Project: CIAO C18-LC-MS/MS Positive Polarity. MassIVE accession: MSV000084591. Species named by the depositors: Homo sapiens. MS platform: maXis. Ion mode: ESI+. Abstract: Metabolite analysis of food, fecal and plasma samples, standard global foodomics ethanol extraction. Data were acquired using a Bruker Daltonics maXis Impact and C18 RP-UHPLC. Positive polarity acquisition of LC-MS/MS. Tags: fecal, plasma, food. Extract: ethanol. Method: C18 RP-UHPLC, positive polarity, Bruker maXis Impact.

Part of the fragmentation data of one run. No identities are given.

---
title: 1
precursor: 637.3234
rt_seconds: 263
mass: [343.1665, 344.1739, 345.1768, 469.2570, 470.2628, 512.2391, 513.2428, 637.3217]
i: [36, 100, 23, 18, 5, 12, 4, 39]

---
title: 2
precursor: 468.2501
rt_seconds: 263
mass: [271.1447, 285.1603, 343.1663, 344.1736, 345.1769, 468.2493]
i: [6, 5, 17, 100, 24, 9]

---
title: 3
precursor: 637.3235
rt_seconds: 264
mass: [343.1661, 344.1732, 345.1770, 469.2572, 470.2598, 512.2390, 513.2426, 637.3230]
i: [38, 100, 22, 17, 5, 13, 5, 35]

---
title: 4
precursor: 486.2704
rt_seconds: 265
mass: [168.0657, 182.0914, 196.1080, 343.1768, 345.1458, 349.1393, 361.1873, 362.1921, 486.2712]
i: [5, 10, 10, 7, 11, 4, 100, 23, 25]

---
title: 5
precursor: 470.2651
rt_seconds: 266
mass: [126.0917, 166.0868, 180.1026, 285.1599, 343.1656, 344.1737, 345.1810, 346.1850, 468.2475, 470.2649]
i: [5, 15, 6, 9, 9, 70, 100, 20, 5, 38]

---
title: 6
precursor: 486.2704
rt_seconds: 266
mass: [180.1019, 182.0922, 196.1081, 343.1756, 345.1459, 359.1943, 360.1992, 361.1884, 362.1923, 486.2717]
i: [7, 9, 24, 7, 23, 17, 7, 100, 25, 20]

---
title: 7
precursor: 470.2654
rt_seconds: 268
mass: [126.0916, 166.0870, 180.1026, 285.1596, 344.1734, 345.1815, 346.1846, 470.2649]
i: [5, 9, 4, 4, 14, 100, 23, 63]

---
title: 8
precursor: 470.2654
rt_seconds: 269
mass: [126.0919, 166.0870, 180.1027, 285.1606, 344.1735, 345.1816, 346.1845, 470.2652]
i: [6, 10, 5, 5, 8, 100, 24, 45]

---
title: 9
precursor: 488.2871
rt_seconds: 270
mass: [178.0981, 180.1027, 184.1076, 196.1095, 197.1126, 209.0779, 345.1455, 346.1470, 474.3581, 488.2867]
i: [23, 14, 8, 100, 13, 6, 31, 9, 6, 20]

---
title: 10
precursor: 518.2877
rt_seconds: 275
mass: [123.0414, 166.0859, 180.1035, 197.0790, 357.1864, 375.1929, 398.3413, 399.3469, 500.2774, 518.2917]
i: [29, 23, 42, 22, 23, 52, 100, 35, 75, 45]

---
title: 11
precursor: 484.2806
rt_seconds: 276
mass: [126.0920, 180.1016, 299.1733, 301.1553, 345.1448, 358.1896, 359.1969, 360.2000, 361.1821, 484.2811]
i: [6, 19, 4, 12, 12, 11, 100, 31, 7, 60]

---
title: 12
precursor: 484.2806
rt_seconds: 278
mass: [126.0918, 180.1031, 209.0800, 311.1288, 329.1407, 345.1437, 347.1504, 359.1962, 360.2021, 484.2821]
i: [11, 47, 13, 13, 28, 13, 12, 100, 31, 56]

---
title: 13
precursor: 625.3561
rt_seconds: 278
mass: [344.1733, 468.2499, 469.2537, 477.9899, 540.0060, 593.3331, 594.3370, 622.0289, 623.0316]
i: [6, 17, 6, 5, 12, 11, 4, 100, 23]

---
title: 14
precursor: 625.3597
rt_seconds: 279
mass: [344.1736, 468.2500, 469.2529, 477.9900, 540.0066, 558.0173, 593.3340, 594.3366, 622.0290, 623.0321]
i: [7, 18, 6, 5, 12, 4, 14, 5, 100, 24]

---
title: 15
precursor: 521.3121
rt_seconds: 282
mass: [271.1447, 272.1523, 273.1579, 396.2290, 397.2333, 398.2425, 521.3120]
i: [46, 100, 32, 52, 19, 11, 42]

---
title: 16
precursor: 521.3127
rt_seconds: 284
mass: [271.1449, 272.1529, 273.1588, 274.1646, 396.2283, 397.2328, 398.2420, 399.2434, 518.2748, 521.3107]
i: [45, 100, 47, 6, 66, 26, 18, 7, 14, 55]

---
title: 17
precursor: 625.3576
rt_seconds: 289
mass: [477.9898, 540.0060, 622.0289, 623.0317]
i: [5, 12, 100, 23]

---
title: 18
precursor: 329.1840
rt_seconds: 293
mass: [97.0660, 101.0623, 107.0877, 109.0649, 123.0816, 139.0067, 148.0753, 181.0822, 204.1020, 329.1835]
i: [8, 7, 9, 11, 11, 8, 11, 8, 8, 100]

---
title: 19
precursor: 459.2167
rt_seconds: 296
mass: [123.0431, 180.1036, 181.0835, 209.0782, 255.1226, 256.0951, 290.1388, 316.1241, 334.1297, 335.1329]
i: [11, 4, 4, 5, 5, 4, 6, 4, 100, 16]

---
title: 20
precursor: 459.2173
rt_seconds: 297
mass: [123.0435, 180.1014, 197.0779, 255.1219, 290.1393, 316.1192, 334.1289, 335.1324, 336.1332]
i: [6, 11, 6, 5, 7, 8, 100, 19, 4]

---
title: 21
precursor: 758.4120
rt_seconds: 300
mass: [343.1659, 466.2363, 468.2476, 508.2433, 509.2520, 561.3093, 634.3333, 635.3440, 756.3969, 758.4117]
i: [20, 11, 10, 29, 18, 24, 20, 22, 22, 100]

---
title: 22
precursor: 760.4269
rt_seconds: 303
mass: [180.1031, 303.1692, 466.2346, 468.2543, 634.3320, 635.3393, 636.2950, 728.3184, 758.4114, 760.4282]
i: [20, 16, 16, 19, 22, 18, 35, 18, 40, 100]

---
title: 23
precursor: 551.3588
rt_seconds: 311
mass: [123.0425, 126.0910, 166.0865, 209.0792, 300.1820, 301.1911, 426.2768, 427.2798, 428.2812, 551.3571]
i: [20, 8, 8, 12, 9, 56, 100, 22, 8, 52]

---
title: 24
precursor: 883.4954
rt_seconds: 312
mass: [466.2342, 589.3028, 591.3165, 592.3229, 593.3300, 633.3288, 634.3304, 758.4144, 881.4810, 883.4951]
i: [33, 28, 100, 41, 16, 26, 16, 20, 56, 98]

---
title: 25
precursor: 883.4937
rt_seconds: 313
mass: [343.1671, 466.2345, 591.3177, 592.3217, 633.3280, 634.3323, 758.4108, 759.4164, 881.4771, 883.4954]
i: [13, 23, 57, 22, 34, 15, 14, 14, 60, 100]

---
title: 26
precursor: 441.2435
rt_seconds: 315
mass: [83.0857, 110.0606, 123.0415, 124.0766, 125.0829, 126.0922, 166.0873, 168.1026, 343.1669, 344.1694]
i: [28, 20, 22, 63, 39, 68, 21, 26, 100, 25]

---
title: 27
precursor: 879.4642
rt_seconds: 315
mass: [466.2333, 468.2503, 589.3014, 591.3190, 631.3144, 632.3168, 633.3294, 634.3317, 758.4070, 879.4648]
i: [43, 21, 27, 58, 45, 21, 100, 38, 23, 78]

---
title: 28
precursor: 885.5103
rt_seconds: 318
mass: [343.1658, 466.2325, 468.2501, 591.3196, 593.3348, 759.4180, 760.4253, 882.4841, 883.4950, 885.5099]
i: [25, 16, 37, 18, 31, 15, 27, 21, 79, 100]

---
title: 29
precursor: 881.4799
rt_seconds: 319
mass: [343.1657, 466.2343, 468.2483, 591.3174, 631.3130, 633.3246, 634.3296, 759.4155, 879.4631, 881.4783]
i: [38, 32, 35, 46, 52, 46, 32, 29, 54, 100]

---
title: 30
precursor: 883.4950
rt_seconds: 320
mass: [343.1662, 466.2338, 468.2483, 591.3167, 592.3242, 633.3248, 758.4144, 759.4116, 881.4797, 883.4949]
i: [38, 62, 58, 75, 38, 41, 41, 32, 55, 100]
